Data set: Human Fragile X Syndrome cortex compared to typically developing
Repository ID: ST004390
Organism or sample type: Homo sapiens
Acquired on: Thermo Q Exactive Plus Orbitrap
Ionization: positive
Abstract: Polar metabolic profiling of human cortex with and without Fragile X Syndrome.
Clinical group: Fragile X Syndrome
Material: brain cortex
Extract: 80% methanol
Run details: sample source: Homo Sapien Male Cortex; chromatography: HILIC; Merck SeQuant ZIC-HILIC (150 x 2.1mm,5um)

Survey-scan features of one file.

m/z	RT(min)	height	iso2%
183.113	2.43	1.6e5	-
107.071	2.43	1.3e5	-
270.154	2.43	1.1e5	-
145.032	2.43	7.1e4	-
400.244	2.43	6.3e4	-
183.149	2.43	4.7e4	-
303.074	2.43	4.6e4	-
85.051	2.43	4.0e4	-
137.025	2.43	3.5e4	-
169.097	2.45	1.5e5	-
354.213	2.45	1.2e5	-
129.139	2.45	6.3e4	-
105.074	2.45	5.6e4	-
207.123	2.45	4.1e4	-
186.185	2.45	3.7e4	-
83.061	2.48	5.1e5	-
156.065	2.48	8.0e4	-
314.268	2.48	4.3e4	-
174.058	2.50	3.7e5	-
298.347	2.50	3.2e5	-
253.128	2.50	3.0e5	-
110.060	2.50	1.9e5	-
204.069	2.50	1.8e5	-
146.165	2.50	4.0e4	-
491.157	2.50	3.5e4	-
150.058	2.52	4.9e5	-
124.076	2.52	9.9e4	-
241.180	2.52	6.0e4	-
663.452	2.52	5.3e4	-
130.065	2.52	4.0e4	-
165.102	2.52	3.8e4	-
125.071	2.55	9.7e4	-
224.111	2.55	4.9e4	-
188.107	2.55	3.9e4	-
134.081	2.55	3.9e4	-
326.378	2.57	6.7e4	-
196.154	2.57	4.1e4	-
155.118	2.57	3.8e4	-
195.088	2.57	3.8e4	-
168.123	2.60	5.1e5	-
170.117	2.60	3.7e5	-
133.032	2.60	1.8e5	-
118.069	2.60	5.4e4	-
389.345	2.60	4.0e4	-
103.956	2.62	3.9e5	-
73.077	2.62	2.1e5	-
173.078	2.62	1.2e5	-
193.072	2.62	1.2e5	-
213.138	2.62	1.1e5	-
310.141	2.62	7.2e4	-
157.170	2.62	7.1e4	-
116.053	2.62	7.0e4	-
122.097	2.62	5.7e4	-
126.066	2.62	4.7e4	-
140.082	2.62	4.3e4	-
136.087	2.62	4.3e4	-
235.080	2.62	4.1e4	-
206.139	2.65	4.7e5	-
105.954	2.65	1.9e5	-
191.164	2.65	5.2e4	-
104.053	2.67	2.4e5	-
287.147	2.67	7.8e4	-
194.065	2.67	7.7e4	-
72.045	2.67	7.7e4	-
233.059	2.67	5.3e4	-
142.159	2.67	4.8e4	-
122.081	2.69	2.7e5	-
180.065	2.69	1.5e5	-
211.108	2.69	7.8e4	-
270.315	2.69	6.9e4	-
222.116	2.69	5.1e4	-
187.116	2.69	3.3e4	-
142.123	2.72	1.5e5	-
298.097	2.72	1.2e5	-
132.044	2.72	9.7e4	-
101.116	2.72	5.2e4	-
119.086	2.74	4.7e5	-
286.143	2.74	4.1e5	-
354.409	2.74	1.2e5	-
133.076	2.74	7.2e4	-
313.366	2.74	7.1e4	-
99.056	2.74	5.9e4	-
118.091	2.74	4.4e4	-
790.557	2.74	4.4e4	-
74.072	2.77	2.0e5	-
105.034	2.77	1.9e5	-
154.086	2.77	9.7e4	-
202.107	2.77	5.8e4	-
170.045	2.77	5.6e4	-
198.185	2.77	4.6e4	-
136.084	2.77	4.4e4	-
175.062	2.77	4.1e4	-
87.100	2.77	4.0e4	-
242.175	2.77	3.7e4	-
115.063	2.79	8.0e4	-
160.097	2.79	5.8e4	-
420.331	2.79	4.9e4	-
114.071	2.79	4.2e4	-
245.095	2.79	4.2e4	-
165.102	2.79	3.9e4	-
229.118	2.79	3.1e4	-
188.128	2.81	1.5e5	-
277.118	2.84	8.0e4	-
175.131	2.84	7.0e4	-
183.149	2.84	6.0e4	-
228.123	2.84	4.6e4	-
245.070	2.86	5.5e5	-
119.086	2.86	4.6e5	-
143.081	2.86	1.1e5	-
155.081	2.86	1.1e5	-
178.035	2.86	7.1e4	-
89.071	2.89	1.1e5	-
127.087	2.89	9.2e4	-
165.066	2.89	9.1e4	-
316.284	2.89	8.3e4	-
116.062	2.89	5.3e4	-
123.041	2.91	5.1e5	-
340.393	2.91	4.9e5	-
183.185	2.91	4.6e5	-
243.185	2.91	4.4e5	-
228.232	2.91	3.4e5	-
105.954	2.91	3.4e5	-
290.074	2.91	3.1e5	-
530.529	2.91	2.7e5	-
131.064	2.91	2.7e5	-
168.069	2.91	2.7e5	-
444.404	2.91	2.4e5	-
129.048	2.91	2.3e5	-
200.143	2.91	2.0e5	-
133.076	2.91	2.0e5	-
229.170	2.91	1.9e5	-
423.130	2.91	1.9e5	-
198.128	2.91	1.6e5	-
159.075	2.91	1.5e5	-
409.271	2.91	1.4e5	-
183.095	2.91	1.2e5	-
182.190	2.91	1.2e5	-
153.138	2.91	1.2e5	-
217.105	2.91	1.1e5	-
417.376	2.91	1.0e5	-
171.100	2.91	9.5e4	-
211.119	2.91	8.8e4	-
437.164	2.91	8.4e4	-
201.123	2.91	8.0e4	-
151.062	2.91	6.0e4	-
312.362	2.93	3.0e5	-
277.181	2.93	2.9e5	-
76.076	2.93	5.8e4	-
123.073	2.96	2.3e5	-
131.118	2.96	1.2e5	-
99.081	2.96	8.6e4	-
164.082	2.96	8.0e4	-
105.045	2.98	1.6e5	-
157.097	2.98	1.0e5	-
235.118	2.98	9.9e4	-
112.095	2.98	9.9e4	-
117.102	2.98	9.8e4	-
322.239	2.98	8.8e4	-
162.055	2.98	7.5e4	-
198.112	2.98	6.4e4	-
182.081	2.98	5.4e4	-
78.034	3.01	2.0e5	-
108.045	3.01	1.4e5	-
167.081	3.01	6.7e4	-
314.180	3.03	2.3e5	-
177.066	3.03	1.6e5	-
128.107	3.03	1.1e5	-
152.107	3.03	7.6e4	-
96.045	3.05	5.7e5	-
119.060	3.05	4.4e5	-
167.093	3.05	1.7e5	-
341.397	3.05	1.4e5	-
185.071	3.05	1.3e5	-
247.173	3.05	9.9e4	-
159.157	3.05	9.5e4	-
132.089	3.05	8.2e4	-
113.071	3.05	6.9e4	-
154.050	3.08	5.5e5	-
79.042	3.08	1.6e5	-
79.022	3.08	1.4e5	-
133.101	3.08	8.8e4	-
300.147	3.08	8.5e4	-
300.155	3.08	8.0e4	-
123.064	3.10	5.2e5	-
123.045	3.10	4.3e5	-
72.081	3.10	3.0e5	-
175.048	3.10	7.4e4	-
159.100	3.13	5.0e5	-
202.180	3.13	4.3e5	-
191.085	3.13	1.4e5	-
169.133	3.13	1.2e5	-
186.222	3.13	9.7e4	-
148.097	3.13	9.7e4	-
316.284	3.13	8.7e4	-
120.102	3.13	7.7e4	-
313.366	3.13	6.6e4	-
105.070	3.13	6.6e4	-
310.141	3.13	4.2e4	-
558.560	3.15	4.5e5	-
168.069	3.15	3.8e5	-
